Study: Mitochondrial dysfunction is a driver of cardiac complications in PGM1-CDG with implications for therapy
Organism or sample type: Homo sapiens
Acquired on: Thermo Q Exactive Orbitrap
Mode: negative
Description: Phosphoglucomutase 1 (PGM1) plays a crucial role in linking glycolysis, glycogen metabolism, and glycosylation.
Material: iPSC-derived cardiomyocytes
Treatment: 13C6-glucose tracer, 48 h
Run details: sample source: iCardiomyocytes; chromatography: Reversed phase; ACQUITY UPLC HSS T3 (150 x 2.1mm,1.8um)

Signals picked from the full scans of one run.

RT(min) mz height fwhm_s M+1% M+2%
34.50 316.978 7.8e5 18 - -
34.51 169.048 4.1e6 31 7 -
34.51 99.006 1.7e6 25 - -
34.51 166.994 6.3e5 11 - -
34.51 176.976 5.6e5 10 - -
34.52 130.944 1.1e7 8 1 -
34.52 116.929 6.0e6 64 - -
34.52 100.934 5.3e6 249 - -
34.52 181.009 4.3e6 15 - -
34.52 185.043 1.1e6 21 - -
34.52 134.047 8.6e5 83 - -
34.52 218.986 8.5e5 9 - -
34.52 195.025 6.3e5 16 - -
34.52 178.973 5.2e5 12 - -
34.53 169.012 9.7e5 21 - -
34.53 204.970 9.3e5 10 - -
34.53 157.012 6.4e5 28 - -
34.53 171.027 5.1e5 21 - -
34.56 235.017 1.4e6 10 6 -
34.56 221.002 7.2e5 9 - -
34.56 275.009 6.3e5 7 - -
34.56 328.983 5.5e5 8 - -
34.57 303.004 2.0e6 8 6 -
34.57 251.051 1.9e6 19 9 -
34.57 246.981 1.5e6 11 - -
34.57 317.020 1.4e6 8 8 -
34.57 249.033 7.3e5 10 - -
34.57 288.989 6.4e5 6 - -
34.57 361.009 4.9e5 8 - -
34.58 209.004 2.9e6 27 6 -
34.58 248.996 1.4e6 9 7 -
34.58 501.019 6.5e5 8 - -
34.58 116.972 5.4e5 22 - -
34.58 291.043 5.3e5 10 - -
34.58 264.015 4.8e5 14 - -
34.58 373.046 4.6e5 9 - -
34.59 127.001 1.0e7 11 3 1
34.59 277.027 2.8e6 14 - -
34.59 385.007 8.6e5 8 - -
34.59 112.986 6.4e5 31 - -
